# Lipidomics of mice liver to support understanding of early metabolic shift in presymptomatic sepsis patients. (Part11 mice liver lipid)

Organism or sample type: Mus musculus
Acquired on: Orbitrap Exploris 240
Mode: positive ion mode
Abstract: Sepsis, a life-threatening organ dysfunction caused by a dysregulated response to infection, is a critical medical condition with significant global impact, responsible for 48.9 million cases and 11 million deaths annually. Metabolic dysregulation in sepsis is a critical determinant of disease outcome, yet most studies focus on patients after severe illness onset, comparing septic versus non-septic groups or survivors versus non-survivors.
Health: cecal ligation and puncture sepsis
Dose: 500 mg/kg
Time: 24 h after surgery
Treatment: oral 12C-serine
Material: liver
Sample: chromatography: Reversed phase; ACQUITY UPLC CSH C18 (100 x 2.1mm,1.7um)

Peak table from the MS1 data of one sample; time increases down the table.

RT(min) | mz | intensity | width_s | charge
1.43 | 576.332 | 7.6e5 | 3 | 1
1.43 | 468.390 | 3.9e5 | 4 | 1
1.43 | 560.386 | 3.6e5 | 3 | 1
1.43 | 590.349 | 1.9e5 | 4 | 1
1.44 | 399.311 | 3.4e5 | 3 | 1
1.44 | 462.379 | 3.2e5 | 3 | 1
1.44 | 439.303 | 2.9e5 | 3 | 1
1.44 | 357.300 | 1.9e5 | 3 | 1
1.44 | 636.424 | 1.8e5 | 6 | 1
1.44 | 620.392 | 1.7e5 | 7 | 1
1.44 | 490.410 | 1.5e5 | 3 | 1
1.44 | 417.321 | 1.2e5 | 3 | -
1.46 | 424.363 | 3.1e5 | 5 | 1
1.47 | 487.353 | 4.2e5 | 4 | 1
1.47 | 526.314 | 1.5e5 | 3 | -
1.48 | 502.291 | 1.7e5 | 4 | 1
1.49 | 368.352 | 7.0e5 | 3 | 1
1.49 | 311.258 | 1.5e5 | 4 | 1
1.50 | 387.205 | 1.9e5 | 3 | -
1.50 | 363.311 | 1.8e5 | 4 | 1
1.50 | 324.290 | 1.6e5 | 3 | -
1.50 | 380.337 | 1.5e5 | 4 | 1
1.52 | 548.371 | 2.1e5 | 4 | 1
1.53 | 297.083 | 3.9e5 | 4 | -
1.53 | 299.062 | 2.7e5 | 3 | 1
1.53 | 281.051 | 1.2e5 | 3 | -
1.55 | 412.379 | 3.5e5 | 3 | 1
1.55 | 319.284 | 1.6e5 | 4 | 1
1.56 | 654.332 | 9.6e5 | 3 | 1
1.56 | 682.364 | 5.7e5 | 3 | 1
1.56 | 710.395 | 5.4e5 | 3 | 1
1.56 | 637.305 | 3.1e5 | 3 | 1
1.56 | 696.379 | 1.1e5 | 3 | 1
1.57 | 394.353 | 1.3e5 | 21 | 1
1.58 | 377.326 | 1.4e5 | 20 | 1
1.58 | 482.361 | 1.2e5 | 5 | 1
1.59 | 510.356 | 4.6e5 | 4 | 1
1.62 | 333.300 | 1.4e5 | 17 | -
1.64 | 259.206 | 1.1e6 | 4 | 1
1.65 | 219.174 | 3.1e5 | 8 | -
1.66 | 504.390 | 2.5e5 | 4 | 1
1.66 | 441.321 | 2.4e5 | 4 | 1
1.66 | 532.421 | 2.2e5 | 4 | 1
1.66 | 481.314 | 1.8e5 | 4 | 1
1.66 | 381.300 | 1.6e5 | 4 | 1
1.66 | 476.358 | 1.6e5 | 4 | 1
1.67 | 352.285 | 1.3e5 | 3 | -
1.72 | 650.440 | 6.6e5 | 6 | 1
1.73 | 462.313 | 2.7e5 | 3 | 1
1.73 | 434.282 | 1.3e5 | 3 | 1
1.80 | 464.410 | 1.7e5 | 4 | 1
1.80 | 563.266 | 1.4e5 | 3 | 1
1.80 | 312.363 | 1.3e5 | 4 | 1
1.81 | 382.368 | 1.1e6 | 4 | 1
1.81 | 358.368 | 2.2e5 | 3 | 1
1.82 | 300.290 | 3.1e5 | 3 | 1
1.86 | 428.374 | 2.5e5 | 5 | 1
1.90 | 369.384 | 4.5e5 | 4 | 1
1.91 | 546.353 | 4.3e5 | 4 | 1
1.91 | 427.303 | 3.4e5 | 4 | 1
1.91 | 387.310 | 2.3e5 | 4 | 1
1.91 | 608.324 | 2.1e5 | 4 | 1
1.91 | 662.322 | 1.2e5 | 3 | 1
1.92 | 454.389 | 3.1e5 | 5 | 1
1.93 | 584.473 | 1.4e5 | 5 | 1
1.94 | 326.305 | 1.3e5 | 6 | -
1.98 | 255.211 | 1.1e6 | 4 | 1
1.98 | 269.226 | 1.1e6 | 4 | 1
1.98 | 550.387 | 3.9e5 | 5 | 1
1.98 | 385.379 | 2.9e5 | 5 | 1
1.98 | 268.219 | 1.4e5 | 4 | -
1.98 | 271.206 | 1.2e5 | 4 | -
1.99 | 540.447 | 2.0e5 | 5 | 1
2.00 | 519.139 | 7.2e5 | 3 | 1
2.00 | 355.070 | 5.5e5 | 3 | 1
2.00 | 504.306 | 4.4e5 | 4 | 1
2.00 | 223.064 | 3.2e5 | 5 | -
2.00 | 575.105 | 3.1e5 | 4 | 1
2.00 | 464.313 | 1.9e5 | 4 | 1
2.00 | 559.131 | 1.8e5 | 4 | -
2.00 | 297.082 | 1.4e5 | 5 | -
2.00 | 445.120 | 1.2e5 | 5 | 1
2.01 | 596.223 | 3.9e5 | 5 | 1
2.01 | 566.277 | 2.4e5 | 4 | 1
2.01 | 588.258 | 1.9e5 | 4 | -
2.02 | 435.182 | 1.5e5 | 3 | -
2.03 | 574.432 | 1.2e6 | 4 | 1
2.03 | 518.369 | 1.2e6 | 4 | 1
2.03 | 546.400 | 9.5e5 | 3 | 1
2.03 | 523.324 | 4.5e5 | 4 | 1
2.03 | 560.416 | 2.9e5 | 4 | 1
2.03 | 539.298 | 2.6e5 | 4 | 1
2.03 | 367.195 | 1.3e5 | 3 | -
2.04 | 415.237 | 2.0e5 | 3 | -
2.04 | 496.421 | 1.8e5 | 5 | -
2.06 | 285.221 | 2.9e5 | 5 | -
2.07 | 508.340 | 1.2e5 | 5 | -
2.10 | 452.395 | 1.5e5 | 10 | -
2.14 | 432.226 | 1.5e5 | 5 | -
2.14 | 736.454 | 1.2e5 | 3 | -
2.14 | 697.134 | 1.2e5 | 6 | -
2.15 | 685.520 | 1.2e6 | 3 | 1
2.15 | 499.189 | 5.6e5 | 5 | 1
2.15 | 515.396 | 5.3e5 | 3 | 2
2.15 | 399.259 | 4.0e5 | 5 | 1
2.15 | 567.176 | 3.8e5 | 5 | 1
2.15 | 819.458 | 2.8e5 | 5 | 1
2.15 | 669.548 | 2.7e5 | 4 | 1
2.15 | 437.218 | 2.5e5 | 5 | 1
2.15 | 704.584 | 2.2e5 | 3 | 1
2.15 | 515.162 | 2.1e5 | 4 | -
2.15 | 700.457 | 1.9e5 | 5 | 1
2.15 | 729.487 | 1.9e5 | 4 | 1
2.15 | 813.500 | 1.8e5 | 3 | -
2.15 | 801.434 | 1.4e5 | 4 | -
2.15 | 342.337 | 1.3e5 | 3 | -
2.15 | 726.472 | 1.3e5 | 4 | 1
2.15 | 829.468 | 1.3e5 | 3 | -
2.15 | 517.162 | 1.2e5 | 5 | -
2.15 | 913.419 | 1.1e5 | 4 | -
2.15 | 658.409 | 1.1e5 | 3 | -
2.16 | 483.226 | 1.1e6 | 5 | 1
2.16 | 713.511 | 1.1e6 | 3 | 1
2.16 | 313.274 | 1.0e6 | 4 | 1
2.16 | 735.485 | 8.3e5 | 3 | 1
2.16 | 797.475 | 8.0e5 | 4 | 1
2.16 | 690.472 | 7.9e5 | 5 | 1
2.16 | 331.284 | 7.2e5 | 4 | 1
2.16 | 401.247 | 5.1e5 | 5 | 1
2.16 | 371.240 | 4.8e5 | 5 | 1
2.16 | 769.472 | 4.4e5 | 3 | 1
2.16 | 706.507 | 4.4e5 | 5 | -
2.16 | 683.543 | 4.3e5 | 4 | 1
2.16 | 729.537 | 4.0e5 | 3 | 1
2.16 | 712.589 | 3.4e5 | 4 | -
2.16 | 714.474 | 3.4e5 | 4 | 1
2.16 | 875.471 | 3.4e5 | 4 | 1
2.16 | 762.504 | 3.2e5 | 3 | 1
2.16 | 369.240 | 3.2e5 | 5 | 1
2.16 | 791.453 | 3.1e5 | 5 | 1
2.16 | 651.537 | 2.9e5 | 3 | 1
2.16 | 712.516 | 2.6e5 | 3 | -
2.16 | 815.477 | 2.3e5 | 4 | 1
2.16 | 545.195 | 2.2e5 | 5 | 1
2.16 | 331.248 | 2.2e5 | 5 | 1
2.16 | 798.426 | 1.9e5 | 3 | 1
2.16 | 865.444 | 1.7e5 | 4 | 1
2.16 | 538.387 | 1.6e5 | 4 | 1
2.16 | 433.210 | 1.3e5 | 4 | -
2.16 | 425.223 | 1.3e5 | 5 | -
2.16 | 456.264 | 1.3e5 | 4 | -
2.16 | 748.994 | 1.2e5 | 2 | 2
2.16 | 899.433 | 1.2e5 | 4 | -
2.16 | 496.340 | 1.2e5 | 5 | -
2.16 | 783.461 | 1.2e5 | 4 | -
2.18 | 473.195 | 2.4e5 | 6 | 1
2.18 | 408.368 | 1.5e5 | 5 | -
2.18 | 654.333 | 1.4e5 | 5 | 1
2.18 | 505.206 | 1.4e5 | 6 | -
2.18 | 629.147 | 1.1e5 | 6 | -
2.19 | 728.622 | 6.0e5 | 6 | 1
2.19 | 236.168 | 2.5e5 | 6 | -
2.19 | 551.213 | 1.9e5 | 6 | -
2.20 | 713.610 | 6.9e5 | 6 | -
2.20 | 741.640 | 4.2e5 | 7 | -
2.20 | 467.199 | 2.1e5 | 8 | -
2.20 | 727.598 | 1.2e5 | 6 | -
2.21 | 228.196 | 1.2e5 | 6 | -
2.22 | 431.384 | 1.5e5 | 4 | -
2.22 | 459.416 | 1.2e5 | 3 | -
2.23 | 371.101 | 6.3e5 | 5 | 1
2.23 | 238.099 | 3.5e5 | 3 | -
2.23 | 415.211 | 1.7e5 | 3 | -
2.23 | 488.301 | 1.4e5 | 7 | -
2.24 | 202.078 | 6.4e5 | 11 | -
2.24 | 617.399 | 2.7e5 | 5 | 1
2.24 | 203.086 | 1.4e5 | 4 | -
2.25 | 219.174 | 2.1e5 | 4 | -
2.25 | 484.417 | 1.4e5 | 4 | -
2.25 | 476.256 | 1.3e5 | 4 | -
2.30 | 538.387 | 1.9e5 | 5 | 1
2.34 | 424.415 | 4.1e5 | 4 | 1
2.38 | 466.426 | 1.7e5 | 4 | 1
2.38 | 232.928 | 1.7e5 | 55 | -
2.38 | 517.140 | 1.1e5 | 4 | 1
2.39 | 643.414 | 3.4e5 | 15 | 1
2.41 | 431.384 | 1.2e5 | 3 | 1
2.46 | 484.436 | 2.4e5 | 4 | 1
2.48 | 678.471 | 1.3e5 | 8 | 1
2.51 | 421.195 | 1.7e5 | 4 | 1
2.56 | 282.905 | 3.1e5 | 56 | -
2.57 | 384.311 | 1.5e5 | 4 | 1
2.58 | 547.403 | 3.2e5 | 4 | 1
2.58 | 474.313 | 2.1e5 | 4 | 1
2.58 | 519.371 | 1.8e5 | 4 | 1
2.58 | 469.081 | 1.2e5 | 4 | 1
2.58 | 447.100 | 1.1e5 | 3 | 1
2.64 | 410.399 | 5.4e5 | 4 | 1
2.64 | 627.419 | 2.2e5 | 5 | 1
2.65 | 442.353 | 1.2e5 | 4 | 1
2.67 | 328.321 | 1.7e5 | 4 | 1
2.71 | 457.287 | 1.7e5 | 4 | 1
2.72 | 530.376 | 2.6e5 | 4 | 1
2.78 | 421.195 | 1.2e5 | 5 | 1
2.79 | 455.334 | 1.7e5 | 5 | 1
2.79 | 415.342 | 1.4e5 | 5 | 1
2.79 | 552.403 | 1.4e5 | 5 | 1
2.81 | 343.263 | 1.8e5 | 4 | 1
2.85 | 295.300 | 1.6e5 | 5 | 1
2.89 | 350.892 | 2.2e5 | 54 | -
2.89 | 379.318 | 1.7e5 | 3 | -
2.89 | 326.378 | 1.5e5 | 5 | 1
2.90 | 649.124 | 2.9e5 | 5 | 1
2.90 | 355.070 | 1.7e5 | 5 | -
2.91 | 223.064 | 1.0e6 | 4 | -
2.91 | 611.168 | 7.5e5 | 4 | 1
2.91 | 454.389 | 6.9e5 | 3 | 1
2.91 | 445.120 | 4.6e5 | 4 | 1
2.91 | 593.158 | 3.8e5 | 4 | 1
2.91 | 670.242 | 2.7e5 | 4 | 1
2.91 | 224.063 | 1.5e5 | 4 | -
2.91 | 633.151 | 1.2e5 | 5 | -
2.91 | 643.211 | 1.2e5 | 3 | -
2.92 | 482.422 | 3.2e5 | 4 | 1
2.92 | 431.313 | 2.4e5 | 4 | -
2.92 | 468.408 | 1.2e5 | 3 | 1
2.92 | 389.112 | 1.2e5 | 5 | 1
2.98 | 312.363 | 3.2e5 | 5 | 1
3.00 | 747.593 | 3.6e5 | 3 | 1
3.00 | 443.268 | 3.2e5 | 5 | 1
3.00 | 770.668 | 1.6e5 | 3 | 1
3.01 | 515.329 | 4.7e5 | 3 | 1
3.01 | 470.386 | 1.3e5 | 3 | -
3.02 | 588.418 | 5.3e5 | 4 | 1
3.02 | 371.241 | 3.1e5 | 5 | 1
3.02 | 560.387 | 2.3e5 | 4 | 1
3.10 | 319.263 | 4.3e5 | 3 | 1
3.11 | 495.230 | 1.7e5 | 7 | -
3.11 | 664.551 | 1.6e5 | 4 | -
3.11 | 636.520 | 1.5e5 | 3 | -
3.12 | 591.462 | 4.7e5 | 4 | 1
3.12 | 527.220 | 4.0e5 | 6 | -
3.12 | 770.535 | 3.5e5 | 5 | 1
3.12 | 847.515 | 3.3e5 | 5 | 1
3.12 | 613.444 | 2.7e5 | 5 | 1
3.12 | 595.208 | 2.4e5 | 7 | -
3.12 | 465.249 | 2.3e5 | 5 | 1
3.12 | 370.368 | 1.8e5 | 4 | -
3.12 | 453.253 | 1.6e5 | 5 | -
3.12 | 573.450 | 1.6e5 | 5 | -
3.12 | 284.295 | 1.4e5 | 4 | -
3.12 | 533.238 | 1.3e5 | 7 | -
3.12 | 430.282 | 1.3e5 | 5 | -
3.13 | 511.257 | 1.2e6 | 5 | 1
3.13 | 791.547 | 8.4e5 | 3 | 1
3.13 | 397.272 | 7.3e5 | 4 | 1
3.13 | 557.443 | 5.5e5 | 3 | -
3.13 | 427.291 | 4.3e5 | 5 | 1
3.13 | 818.566 | 3.8e5 | 3 | 1
3.13 | 768.579 | 3.1e5 | 3 | -
3.13 | 236.168 | 2.9e5 | 6 | -
3.13 | 931.534 | 2.8e5 | 3 | 1
3.13 | 768.652 | 2.6e5 | 4 | -
3.13 | 376.342 | 2.5e5 | 4 | 1
3.13 | 790.556 | 2.3e5 | 5 | -
3.13 | 654.332 | 2.3e5 | 5 | -
3.13 | 869.563 | 2.0e5 | 5 | -
3.13 | 725.611 | 1.9e5 | 3 | 1
3.13 | 854.489 | 1.6e5 | 3 | -
3.13 | 627.423 | 1.6e5 | 5 | 1
3.13 | 1127.883 | 1.6e5 | 3 | -
3.13 | 629.439 | 1.5e5 | 5 | -
3.13 | 602.448 | 1.5e5 | 14 | -
3.13 | 838.561 | 1.5e5 | 4 | 1
3.13 | 517.344 | 1.4e5 | 3 | -
3.13 | 659.413 | 1.2e5 | 5 | -
3.13 | 461.241 | 1.1e5 | 4 | -
3.15 | 341.305 | 9.3e5 | 4 | 1
3.15 | 371.240 | 6.7e5 | 5 | 1
3.15 | 853.539 | 6.1e5 | 4 | 1
3.15 | 785.599 | 5.0e5 | 3 | 1
3.15 | 825.534 | 3.8e5 | 3 | 1
3.15 | 762.569 | 3.4e5 | 5 | -
3.15 | 718.501 | 3.3e5 | 4 | 1
3.15 | 780.516 | 3.3e5 | 4 | 1
3.15 | 785.548 | 3.1e5 | 3 | 1
3.15 | 760.647 | 2.9e5 | 3 | -
3.15 | 331.248 | 2.7e5 | 5 | -
3.15 | 788.543 | 2.4e5 | 4 | -
3.15 | 607.457 | 2.2e5 | 3 | -
3.15 | 871.541 | 2.0e5 | 4 | 1
3.15 | 573.226 | 1.8e5 | 5 | -
3.15 | 921.506 | 1.7e5 | 4 | -
3.15 | 1034.678 | 1.7e5 | 5 | 1
3.15 | 1006.719 | 1.7e5 | 7 | 1
3.15 | 859.538 | 1.7e5 | 5 | 1
3.15 | 804.489 | 1.6e5 | 111 | -
3.15 | 707.603 | 1.5e5 | 3 | -
3.15 | 460.258 | 1.5e5 | 4 | -
3.15 | 518.369 | 1.4e5 | 6 | -
3.15 | 638.463 | 1.3e5 | 5 | -
3.15 | 203.086 | 1.2e5 | 8 | -
3.15 | 419.316 | 1.2e5 | 5 | -
3.15 | 502.410 | 1.2e5 | 5 | -
3.16 | 429.279 | 4.0e5 | 6 | -
3.16 | 579.244 | 2.8e5 | 6 | 1
3.16 | 875.520 | 2.6e5 | 5 | 1
3.16 | 501.227 | 2.6e5 | 7 | 1
3.16 | 503.328 | 1.9e5 | 3 | -
3.16 | 514.395 | 1.6e5 | 22 | -
3.16 | 760.463 | 1.5e5 | 43 | -
3.16 | 643.419 | 1.4e5 | 5 | -
3.16 | 1020.698 | 1.4e5 | 6 | -
3.16 | 576.417 | 1.3e5 | 3 | -
3.16 | 584.474 | 1.2e5 | 39 | -
3.16 | 846.551 | 1.1e5 | 5 | -
3.17 | 769.672 | 5.6e5 | 5 | -
3.17 | 784.684 | 5.5e5 | 5 | 1
3.17 | 797.702 | 4.0e5 | 6 | -
3.17 | 350.254 | 2.1e5 | 9 | -
3.17 | 710.395 | 1.4e5 | 7 | -
3.17 | 645.433 | 1.4e5 | 6 | -
3.17 | 558.422 | 1.3e5 | 37 | -
3.17 | 497.267 | 1.2e5 | 4 | -
3.17 | 251.047 | 1.2e5 | 7 | -
3.18 | 480.405 | 4.0e5 | 3 | 1
3.18 | 452.374 | 2.9e5 | 3 | 1
3.18 | 424.343 | 2.4e5 | 3 | 1
3.20 | 772.464 | 2.1e5 | 5 | 1
3.20 | 716.401 | 1.9e5 | 4 | 1
3.22 | 445.120 | 5.7e5 | 4 | 1
3.22 | 522.204 | 4.6e5 | 4 | 1
3.22 | 379.282 | 1.6e5 | 3 | -
3.24 | 391.285 | 1.7e5 | 4 | 1
3.24 | 814.559 | 1.5e5 | 15 | -
3.24 | 464.374 | 1.4e5 | 5 | 1
3.24 | 413.267 | 1.4e5 | 4 | 1
3.26 | 554.176 | 1.6e5 | 5 | -
3.32 | 409.272 | 1.2e6 | 3 | 1
3.32 | 430.389 | 8.5e5 | 4 | 1
3.32 | 241.180 | 4.1e5 | 3 | 1
3.32 | 388.342 | 3.5e5 | 3 | 1
3.32 | 414.358 | 1.9e5 | 3 | -
3.32 | 295.263 | 1.9e5 | 4 | -
3.32 | 763.606 | 1.7e5 | 3 | 1
3.32 | 263.237 | 1.7e5 | 3 | -
3.32 | 402.358 | 1.1e5 | 5 | -
3.39 | 452.446 | 3.6e5 | 4 | 1
3.41 | 340.285 | 1.6e5 | 4 | 2
3.42 | 371.101 | 3.2e5 | 5 | 1
3.42 | 478.178 | 2.3e5 | 3 | 1
3.47 | 490.426 | 2.1e5 | 5 | 1
3.51 | 512.467 | 1.7e5 | 4 | 1
3.51 | 558.405 | 1.5e5 | 3 | 1
3.54 | 546.407 | 8.3e5 | 3 | 1
3.54 | 368.425 | 6.9e5 | 5 | 1
3.54 | 473.318 | 5.3e5 | 4 | 1
3.54 | 518.376 | 2.8e5 | 3 | 1
3.56 | 555.362 | 3.0e5 | 7 | -
3.56 | 584.451 | 2.1e5 | 3 | 1
3.56 | 566.177 | 1.2e5 | 4 | 1
3.57 | 538.145 | 1.2e6 | 4 | 1
3.57 | 521.118 | 9.4e5 | 4 | 1
3.60 | 645.434 | 2.7e5 | 19 | 1
3.62 | 362.298 | 1.0e6 | 4 | 2
3.64 | 562.402 | 4.2e5 | 4 | 1
3.64 | 489.313 | 2.2e5 | 3 | 1
3.64 | 822.564 | 1.2e5 | 10 | 1
3.64 | 534.371 | 1.2e5 | 4 | 1
3.67 | 497.258 | 5.2e5 | 4 | 1
3.67 | 838.559 | 3.8e5 | 9 | 1
3.67 | 721.209 | 1.2e5 | 24 | -
3.68 | 481.284 | 1.0e6 | 4 | 1
3.68 | 560.423 | 4.1e5 | 4 | 1
3.68 | 546.407 | 3.7e5 | 4 | 1
3.68 | 502.344 | 3.2e5 | 4 | 1
3.68 | 407.316 | 3.1e5 | 4 | 1
3.68 | 480.405 | 1.9e5 | 3 | 1
3.68 | 759.233 | 1.8e5 | 32 | -
3.68 | 403.240 | 1.5e5 | 4 | -
3.68 | 490.344 | 1.3e5 | 4 | -
3.70 | 740.222 | 1.8e5 | 34 | -
3.70 | 662.498 | 1.2e5 | 7 | 1
3.71 | 759.569 | 1.8e5 | 32 | -
3.71 | 684.504 | 1.7e5 | 7 | -
3.71 | 681.845 | 1.3e5 | 13 | 3
3.72 | 790.558 | 1.0e6 | 10 | 1
3.72 | 656.472 | 2.6e5 | 5 | 1
3.72 | 661.431 | 1.8e5 | 5 | 1
3.72 | 701.193 | 1.6e5 | 8 | 3
3.72 | 712.536 | 1.5e5 | 11 | -
3.72 | 779.251 | 1.4e5 | 6 | -
3.72 | 363.289 | 1.2e5 | 5 | -
3.73 | 202.078 | 8.0e5 | 6 | 1
3.73 | 884.543 | 7.1e5 | 4 | 1
3.73 | 758.276 | 5.2e5 | 3 | 1
3.73 | 723.143 | 4.5e5 | 3 | 1
3.73 | 774.564 | 4.0e5 | 5 | 1
3.73 | 744.262 | 3.8e5 | 4 | 1
3.73 | 667.176 | 3.3e5 | 3 | -
